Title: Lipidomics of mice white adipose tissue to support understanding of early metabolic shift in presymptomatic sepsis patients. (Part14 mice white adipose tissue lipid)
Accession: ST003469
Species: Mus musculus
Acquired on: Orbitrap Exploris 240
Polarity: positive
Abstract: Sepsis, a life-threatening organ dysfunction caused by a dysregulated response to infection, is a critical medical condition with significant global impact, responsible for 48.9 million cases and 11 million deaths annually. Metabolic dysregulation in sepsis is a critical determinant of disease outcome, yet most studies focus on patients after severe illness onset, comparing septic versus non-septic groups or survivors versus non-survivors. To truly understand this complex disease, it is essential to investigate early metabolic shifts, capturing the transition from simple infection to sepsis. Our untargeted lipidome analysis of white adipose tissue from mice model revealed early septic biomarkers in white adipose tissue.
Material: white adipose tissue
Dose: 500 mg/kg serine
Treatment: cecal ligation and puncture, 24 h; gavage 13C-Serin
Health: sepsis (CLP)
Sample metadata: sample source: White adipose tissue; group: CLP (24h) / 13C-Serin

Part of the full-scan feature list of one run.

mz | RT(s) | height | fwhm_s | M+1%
708.606 | 849 | 1.4e6 | 4 | -
1383.291 | 849 | 1.4e6 | 6 | -
711.555 | 849 | 1.2e6 | 3 | 40
753.675 | 849 | 1.1e6 | 6 | -
1227.301 | 849 | 1.1e6 | 5 | -
1385.289 | 849 | 1.1e6 | 9 | -
711.697 | 849 | 1.1e6 | 3 | -
1225.305 | 849 | 9.8e5 | 3 | 90
1182.207 | 849 | 8.7e5 | 3 | -
1179.209 | 850 | 6.1e6 | 4 | -
1232.272 | 850 | 4.6e6 | 3 | 119
667.528 | 850 | 3.0e6 | 3 | 39
1267.261 | 850 | 1.9e6 | 10 | -
1324.323 | 850 | 1.3e6 | 4 | 76
683.501 | 850 | 1.2e6 | 5 | -
888.304 | 850 | 1.0e6 | 3 | 85
1323.322 | 850 | 8.7e5 | 3 | -
880.739 | 850 | 6.7e6 | 4 | 62
753.601 | 850 | 6.1e6 | 3 | 54
779.559 | 850 | 6.1e6 | 4 | 44
829.633 | 850 | 3.6e6 | 3 | 49
697.540 | 850 | 2.4e6 | 4 | 49
769.575 | 850 | 1.9e6 | 3 | -
679.528 | 850 | 1.7e6 | 3 | 40
841.714 | 850 | 1.7e6 | 5 | 86
852.707 | 850 | 1.5e6 | 4 | 61
866.724 | 850 | 1.5e6 | 3 | 69
845.606 | 850 | 1.2e6 | 3 | -
856.723 | 850 | 1.1e6 | 4 | 62
708.511 | 850 | 1.1e6 | 5 | 68
713.513 | 850 | 1.1e6 | 3 | -
728.618 | 850 | 8.5e5 | 4 | -
695.501 | 850 | 7.1e5 | 6 | -
966.227 | 851 | 4.1e6 | 3 | 93
690.640 | 851 | 3.0e6 | 5 | 50
691.528 | 851 | 2.1e6 | 3 | 38
812.677 | 851 | 1.9e6 | 12 | -
672.628 | 851 | 1.2e6 | 3 | 43
816.300 | 851 | 1.2e6 | 4 | -
761.569 | 851 | 1.2e6 | 3 | -
840.645 | 851 | 1.1e6 | 5 | -
707.500 | 851 | 1.1e6 | 3 | -
817.301 | 851 | 9.9e5 | 3 | -
722.528 | 851 | 9.6e5 | 6 | 69
533.493 | 851 | 8.7e5 | 4 | -
862.691 | 851 | 8.0e5 | 8 | -
693.543 | 851 | 7.2e5 | 5 | -
429.300 | 851 | 7.1e5 | 3 | -
737.543 | 852 | 6.6e6 | 5 | 25
612.556 | 852 | 3.4e6 | 6 | -
755.615 | 852 | 2.9e6 | 5 | -
984.742 | 852 | 1.7e6 | 10 | 67
617.513 | 852 | 1.1e6 | 5 | 45
850.692 | 852 | 1.1e6 | 3 | 66
793.711 | 852 | 8.9e5 | 3 | -
1336.397 | 852 | 5.1e6 | 4 | 115
1322.394 | 852 | 4.5e6 | 3 | 116
749.570 | 852 | 4.4e6 | 4 | 56
1335.391 | 852 | 2.6e6 | 5 | -
1315.293 | 852 | 2.0e6 | 3 | 110
1140.733 | 852 | 2.0e6 | 3 | 73
765.543 | 852 | 1.6e6 | 3 | 48
1067.644 | 852 | 1.5e6 | 3 | 76
669.542 | 852 | 8.8e5 | 5 | -
874.653 | 853 | 4.2e6 | 5 | 56
830.725 | 853 | 3.5e6 | 11 | -
779.616 | 853 | 2.3e6 | 5 | 69
837.682 | 853 | 2.1e6 | 4 | -
795.590 | 853 | 9.1e5 | 5 | -
1281.363 | 853 | 7.0e5 | 9 | -
664.587 | 853 | 6.7e6 | 14 | 42
379.284 | 853 | 1.9e6 | 5 | 32
1264.066 | 853 | 1.6e6 | 3 | 94
551.540 | 853 | 8.1e5 | 5 | -
1320.092 | 854 | 3.7e6 | 3 | 105
621.545 | 854 | 3.3e6 | 4 | 46
1240.065 | 854 | 2.3e6 | 3 | 83
439.379 | 854 | 2.1e6 | 4 | 31
866.660 | 854 | 1.1e6 | 6 | 62
1376.117 | 855 | 3.8e6 | 3 | 117
1296.096 | 855 | 3.3e6 | 3 | 94
782.630 | 855 | 2.8e6 | 5 | 56
831.728 | 855 | 2.3e6 | 6 | 76
597.545 | 855 | 1.7e6 | 4 | 44
477.394 | 855 | 9.2e5 | 4 | -
1216.065 | 855 | 3.0e6 | 3 | 92
635.502 | 855 | 1.8e6 | 4 | 36
341.305 | 855 | 1.6e6 | 4 | -
850.673 | 855 | 1.5e6 | 4 | 70
313.274 | 855 | 1.4e6 | 4 | -
1440.150 | 855 | 1.1e6 | 4 | 83
810.682 | 855 | 1.1e6 | 3 | -
808.735 | 855 | 9.5e5 | 8 | -
712.645 | 855 | 9.0e5 | 3 | -
687.514 | 855 | 8.1e5 | 3 | -
700.588 | 856 | 2.1e6 | 12 | 68
1266.260 | 856 | 1.9e6 | 7 | -
629.565 | 856 | 1.7e6 | 3 | 42
1428.149 | 856 | 1.7e6 | 3 | 97
876.653 | 856 | 1.5e6 | 7 | 63
1348.124 | 856 | 1.2e6 | 3 | -
902.795 | 857 | 4.4e6 | 3 | 68
1267.261 | 857 | 2.5e6 | 7 | 104
781.631 | 857 | 1.4e6 | 12 | -
750.408 | 857 | 1.1e6 | 4 | -
611.555 | 857 | 8.3e5 | 3 | -
907.753 | 857 | 7.4e5 | 4 | 63
1118.243 | 857 | 5.2e6 | 6 | -
1056.276 | 857 | 3.7e6 | 4 | 103
668.652 | 857 | 3.5e6 | 7 | 45
624.557 | 857 | 2.0e6 | 6 | -
1120.240 | 857 | 2.0e6 | 5 | -
805.632 | 857 | 8.0e5 | 8 | 61
768.628 | 858 | 6.0e6 | 4 | 76
1142.384 | 858 | 2.0e6 | 3 | 90
1155.382 | 858 | 1.7e6 | 3 | -
738.606 | 858 | 1.1e6 | 5 | 48
636.629 | 858 | 7.9e5 | 4 | -
1170.417 | 859 | 4.8e6 | 3 | 115
1156.383 | 859 | 2.7e6 | 3 | 86
365.320 | 859 | 1.5e6 | 4 | 23
669.544 | 859 | 1.1e6 | 4 | -
690.601 | 859 | 4.0e6 | 10 | 48
655.527 | 859 | 3.9e6 | 5 | 49
789.602 | 859 | 3.3e6 | 4 | 46
1130.295 | 859 | 2.7e6 | 3 | 91
805.575 | 859 | 1.4e6 | 4 | 64
1187.358 | 859 | 1.2e6 | 3 | 94
695.559 | 859 | 1.1e6 | 7 | 49
671.502 | 859 | 9.4e5 | 5 | 49
1186.359 | 859 | 8.1e5 | 3 | -
843.648 | 859 | 8.1e5 | 4 | -
744.591 | 860 | 4.9e6 | 3 | 59
767.616 | 860 | 2.9e6 | 3 | -
840.707 | 860 | 2.5e6 | 5 | -
838.691 | 860 | 2.5e6 | 4 | 59
727.572 | 860 | 1.4e6 | 8 | 41
749.547 | 860 | 7.3e5 | 5 | -
688.622 | 861 | 6.1e6 | 4 | 47
706.598 | 861 | 2.4e6 | 4 | 56
681.543 | 861 | 2.3e6 | 7 | 49
600.556 | 861 | 2.0e6 | 6 | 42
819.726 | 861 | 1.7e6 | 9 | -
808.645 | 861 | 1.4e6 | 8 | 63
605.512 | 861 | 1.4e6 | 5 | 37
894.754 | 861 | 9.7e5 | 5 | 50
740.615 | 861 | 7.5e5 | 4 | -
583.530 | 861 | 7.0e5 | 5 | -
717.543 | 861 | 1.7e6 | 4 | 39
732.650 | 861 | 1.5e6 | 6 | 56
828.648 | 861 | 1.2e6 | 5 | 60
463.415 | 861 | 1.1e6 | 4 | -
662.606 | 861 | 1.0e6 | 4 | 35
858.660 | 861 | 9.2e5 | 3 | 62
739.728 | 861 | 9.0e5 | 4 | 70
697.517 | 861 | 7.5e5 | 7 | 56
630.619 | 862 | 6.7e6 | 4 | 43
721.718 | 862 | 4.8e6 | 3 | 63
640.624 | 862 | 4.4e6 | 4 | 40
694.671 | 862 | 3.4e6 | 4 | 45
772.682 | 862 | 3.3e6 | 3 | 53
721.575 | 862 | 2.8e6 | 4 | 47
820.738 | 862 | 2.1e6 | 5 | 55
856.739 | 862 | 1.7e6 | 5 | 52
656.619 | 862 | 1.7e6 | 4 | 35
744.652 | 862 | 1.6e6 | 5 | 47
758.667 | 862 | 9.7e5 | 5 | 50
751.728 | 863 | 1.9e6 | 3 | 48
709.517 | 863 | 1.5e6 | 5 | 45
834.679 | 863 | 4.1e6 | 5 | 47
693.543 | 863 | 3.4e6 | 4 | 46
802.633 | 863 | 1.8e6 | 4 | 54
730.635 | 863 | 1.1e6 | 5 | 62
431.316 | 863 | 1.0e6 | 4 | -
794.686 | 863 | 9.2e5 | 3 | -
822.680 | 863 | 7.3e5 | 6 | 47
604.603 | 864 | 3.6e6 | 4 | 41
828.708 | 864 | 3.6e6 | 4 | 73
741.543 | 864 | 3.5e6 | 8 | 58
777.602 | 864 | 3.4e6 | 4 | 54
644.596 | 864 | 2.5e6 | 5 | 51
695.704 | 864 | 2.3e6 | 4 | 48
793.575 | 864 | 1.5e6 | 4 | 64
656.583 | 864 | 1.4e6 | 5 | 49
710.658 | 864 | 7.5e5 | 10 | -
877.757 | 864 | 7.0e5 | 3 | 81
634.613 | 865 | 5.6e6 | 4 | 43
674.606 | 865 | 3.6e6 | 5 | 48
818.722 | 865 | 3.2e6 | 8 | -
817.715 | 865 | 3.1e6 | 5 | -
852.648 | 865 | 2.5e6 | 4 | 59
934.345 | 865 | 2.4e6 | 3 | 78
533.493 | 865 | 1.0e6 | 5 | 42
736.644 | 865 | 5.8e6 | 5 | 50
729.543 | 865 | 4.1e6 | 4 | 50
751.664 | 865 | 2.3e6 | 4 | -
866.723 | 865 | 1.8e6 | 7 | -
1207.293 | 865 | 1.3e6 | 5 | 103
1206.293 | 865 | 1.0e6 | 5 | -
831.590 | 865 | 9.4e5 | 8 | -
796.646 | 866 | 2.5e6 | 6 | 57
860.675 | 866 | 2.0e6 | 4 | 68
816.621 | 866 | 1.3e6 | 7 | 35
702.603 | 867 | 3.8e6 | 12 | 48
1056.276 | 867 | 2.1e6 | 4 | 92
626.572 | 867 | 1.9e6 | 7 | 43
489.430 | 867 | 1.1e6 | 5 | 32
1389.310 | 867 | 9.7e5 | 5 | -
631.529 | 867 | 8.8e5 | 5 | 55
1070.329 | 867 | 4.8e6 | 3 | 96
1410.416 | 867 | 3.7e6 | 4 | 118
694.634 | 867 | 2.9e6 | 10 | 45
832.680 | 867 | 2.8e6 | 5 | 52
1396.410 | 867 | 2.6e6 | 4 | 137
1409.410 | 867 | 1.7e6 | 5 | -
802.671 | 867 | 1.5e6 | 3 | 69
423.383 | 867 | 1.5e6 | 7 | 33
1390.312 | 867 | 1.5e6 | 4 | 108
707.560 | 867 | 1.1e6 | 12 | 42
449.363 | 867 | 9.1e5 | 5 | -
1369.165 | 867 | 8.4e5 | 3 | 116
1369.603 | 867 | 7.7e5 | 3 | -
744.687 | 867 | 7.1e5 | 4 | 65
734.666 | 868 | 6.6e6 | 7 | 50
720.650 | 868 | 2.8e6 | 8 | 55
699.533 | 868 | 2.3e6 | 7 | 44
397.368 | 868 | 2.3e6 | 10 | 36
673.517 | 868 | 2.1e6 | 6 | 35
852.707 | 868 | 1.5e6 | 10 | 81
908.711 | 868 | 1.3e6 | 6 | 75
706.633 | 868 | 3.0e6 | 10 | 43
779.695 | 868 | 2.8e6 | 5 | -
519.477 | 868 | 1.3e6 | 5 | 46
896.710 | 868 | 1.2e6 | 5 | -
719.559 | 868 | 1.2e6 | 5 | 63
1385.289 | 868 | 8.4e5 | 14 | -
714.604 | 869 | 4.3e6 | 5 | 51
858.696 | 869 | 3.1e6 | 6 | 57
815.617 | 869 | 2.4e6 | 7 | -
812.666 | 869 | 1.8e6 | 6 | -
669.542 | 869 | 1.4e6 | 6 | 47
867.726 | 869 | 1.1e6 | 8 | -
832.597 | 869 | 7.4e5 | 7 | -
613.571 | 870 | 2.3e6 | 5 | -
614.574 | 870 | 1.5e6 | 5 | 41
630.596 | 870 | 1.5e6 | 3 | 47
809.663 | 870 | 9.9e5 | 4 | -
803.617 | 870 | 4.2e6 | 5 | 54
854.723 | 870 | 3.6e6 | 5 | 54
819.590 | 870 | 1.9e6 | 5 | 60
682.598 | 870 | 7.4e5 | 10 | 52
779.558 | 872 | 1.7e6 | 4 | 47
612.557 | 872 | 9.5e5 | 4 | -
834.660 | 872 | 7.8e5 | 3 | -
617.512 | 872 | 7.5e5 | 4 | -
814.691 | 872 | 5.4e6 | 4 | -
690.603 | 872 | 4.8e6 | 5 | 42
763.585 | 872 | 4.6e6 | 3 | 48
739.585 | 872 | 2.3e6 | 7 | 44
545.493 | 872 | 1.7e6 | 4 | 44
695.559 | 872 | 1.2e6 | 14 | 55
1322.322 | 872 | 1.1e6 | 17 | 120
638.572 | 873 | 4.8e6 | 8 | 42
650.645 | 873 | 4.5e6 | 4 | 53
709.575 | 873 | 4.3e6 | 6 | 50
906.259 | 873 | 3.1e6 | 4 | -
907.261 | 873 | 3.0e6 | 4 | 88
643.528 | 873 | 2.2e6 | 6 | 46
960.742 | 873 | 1.6e6 | 5 | 71
381.300 | 873 | 9.8e5 | 4 | -
755.559 | 873 | 7.8e5 | 7 | 45
760.681 | 874 | 3.3e6 | 5 | 57
732.650 | 874 | 2.1e6 | 6 | 47
746.666 | 874 | 2.0e6 | 7 | 51
822.661 | 874 | 1.5e6 | 4 | 45
782.636 | 874 | 1.3e6 | 5 | -
725.547 | 874 | 1.2e6 | 5 | 47
672.626 | 874 | 1.1e6 | 3 | 55
797.605 | 874 | 8.2e5 | 3 | 45
659.502 | 874 | 8.2e5 | 5 | 48
840.708 | 874 | 3.9e6 | 7 | 61
789.603 | 874 | 3.1e6 | 6 | 56
826.693 | 874 | 1.7e6 | 13 | 65
805.575 | 874 | 1.3e6 | 5 | 48
859.758 | 875 | 3.5e6 | 4 | -
624.629 | 875 | 3.2e6 | 4 | 41
702.638 | 875 | 1.7e6 | 4 | 37
808.650 | 875 | 1.5e6 | 4 | -
864.707 | 875 | 1.1e6 | 5 | 58
1216.403 | 875 | 1.1e6 | 3 | 96
890.319 | 875 | 9.6e5 | 3 | 68
799.620 | 875 | 8.4e5 | 7 | 71
646.611 | 875 | 7.2e5 | 3 | -
680.655 | 876 | 5.6e6 | 4 | 48
1244.436 | 876 | 4.8e6 | 4 | 117
834.753 | 876 | 4.5e6 | 8 | 58
783.646 | 876 | 3.7e6 | 7 | -
806.724 | 876 | 2.2e6 | 5 | 55
820.740 | 876 | 1.6e6 | 7 | 64
1230.404 | 876 | 1.5e6 | 5 | 109
716.653 | 876 | 1.2e6 | 4 | 58
1229.401 | 876 | 1.1e6 | 5 | -
694.670 | 876 | 4.1e6 | 4 | 50
740.620 | 876 | 2.3e6 | 8 | 56
313.274 | 876 | 7.3e5 | 5 | -
654.640 | 877 | 2.2e6 | 5 | 42
1206.303 | 877 | 1.8e6 | 5 | 90
1262.368 | 877 | 1.3e6 | 4 | 93
662.645 | 877 | 9.9e5 | 4 | 47
570.524 | 877 | 9.2e5 | 4 | 42
1261.379 | 877 | 9.0e5 | 3 | -
692.656 | 878 | 3.5e6 | 4 | 42
1012.772 | 878 | 1.2e6 | 7 | 72
1204.314 | 878 | 1.2e6 | 3 | 114
548.504 | 878 | 8.7e5 | 32 | -
676.622 | 878 | 8.1e5 | 5 | 48
828.708 | 878 | 6.4e6 | 7 | 55
814.690 | 878 | 6.3e6 | 8 | 54
666.603 | 878 | 5.8e6 | 5 | 44
671.559 | 878 | 2.0e6 | 12 | 43
752.676 | 878 | 1.8e6 | 4 | 46
674.644 | 878 | 1.2e6 | 3 | 43
757.631 | 878 | 8.8e5 | 4 | -
696.648 | 878 | 7.1e5 | 14 | 58
781.632 | 879 | 5.1e6 | 4 | 58
810.661 | 879 | 4.5e6 | 4 | 51
520.509 | 879 | 1.2e6 | 5 | 38
603.572 | 879 | 1.2e6 | 4 | 37
503.482 | 879 | 1.2e6 | 5 | 43
866.722 | 879 | 1.1e6 | 5 | 72
797.606 | 879 | 1.0e6 | 4 | 63
676.660 | 879 | 7.7e5 | 5 | 42
636.629 | 880 | 6.7e6 | 4 | 49
666.640 | 880 | 6.0e6 | 4 | 54
648.629 | 880 | 3.5e6 | 4 | 49
618.619 | 880 | 2.2e6 | 4 | 45
658.611 | 880 | 2.0e6 | 5 | 44
709.718 | 880 | 1.3e6 | 4 | 51
1464.332 | 880 | 1.1e6 | 3 | 142
815.620 | 880 | 9.3e5 | 4 | -
1498.465 | 880 | 4.8e6 | 4 | 110
688.622 | 880 | 3.1e6 | 4 | 46
1484.434 | 880 | 2.1e6 | 4 | 129
720.614 | 880 | 1.7e6 | 5 | 52
1470.429 | 880 | 1.7e6 | 3 | 141
1483.428 | 880 | 9.9e5 | 4 | -
619.528 | 880 | 9.8e5 | 5 | 53
1463.329 | 880 | 7.0e5 | 3 | -
692.619 | 881 | 6.2e6 | 10 | 46
807.647 | 881 | 5.3e6 | 4 | 61
845.741 | 881 | 1.7e6 | 9 | -
823.622 | 881 | 1.6e6 | 4 | 42
614.572 | 881 | 1.3e6 | 5 | 59
728.621 | 881 | 9.1e5 | 9 | -
868.677 | 881 | 8.4e5 | 5 | 51
662.624 | 882 | 1.7e6 | 3 | 49
697.575 | 882 | 2.4e6 | 9 | 49
894.693 | 882 | 1.3e6 | 5 | 65
706.671 | 882 | 8.7e5 | 5 | 49
640.588 | 883 | 2.2e6 | 11 | 43
740.677 | 883 | 1.2e6 | 4 | 54
645.545 | 883 | 8.0e5 | 12 | 38
868.739 | 884 | 3.5e6 | 5 | 62
817.632 | 884 | 3.3e6 | 4 | 55
833.606 | 884 | 1.6e6 | 4 | 55
683.559 | 884 | 3.6e6 | 4 | 55
1144.347 | 884 | 2.6e6 | 4 | 104
720.650 | 884 | 2.0e6 | 7 | 54
735.669 | 884 | 1.2e6 | 7 | -
699.533 | 884 | 1.2e6 | 5 | 42
764.677 | 885 | 5.8e6 | 4 | 52
743.559 | 885 | 4.4e6 | 4 | 50
1008.364 | 885 | 1.5e6 | 3 | 91
607.566 | 886 | 2.7e6 | 3 | 46
663.533 | 886 | 2.7e6 | 4 | 49
341.305 | 886 | 1.6e6 | 3 | 22
684.650 | 886 | 1.3e6 | 4 | 38
652.588 | 886 | 1.1e6 | 9 | 44
625.576 | 886 | 8.5e5 | 3 | 60
1352.153 | 886 | 7.2e5 | 3 | 89
776.673 | 886 | 4.8e6 | 8 | 48
830.723 | 886 | 4.1e6 | 4 | 54
779.618 | 886 | 3.1e6 | 4 | 47
1272.128 | 886 | 2.5e6 | 3 | 86
795.589 | 886 | 1.3e6 | 4 | 60
794.722 | 886 | 1.2e6 | 5 | 51
670.634 | 886 | 9.8e5 | 3 | 51
738.659 | 886 | 8.9e5 | 5 | 57
790.692 | 887 | 5.2e6 | 7 | 51
753.601 | 887 | 5.0e6 | 8 | 50
854.724 | 887 | 4.0e6 | 6 | 63
803.617 | 887 | 2.5e6 | 4 | 57
769.575 | 887 | 2.3e6 | 7 | 48
840.708 | 887 | 2.3e6 | 7 | -
826.692 | 887 | 1.5e6 | 4 | 69
819.591 | 887 | 1.1e6 | 4 | 55
696.686 | 887 | 8.8e5 | 4 | 51
846.754 | 888 | 1.8e6 | 5 | 64
766.635 | 888 | 1.6e6 | 5 | 44
795.647 | 888 | 8.1e5 | 5 | 51
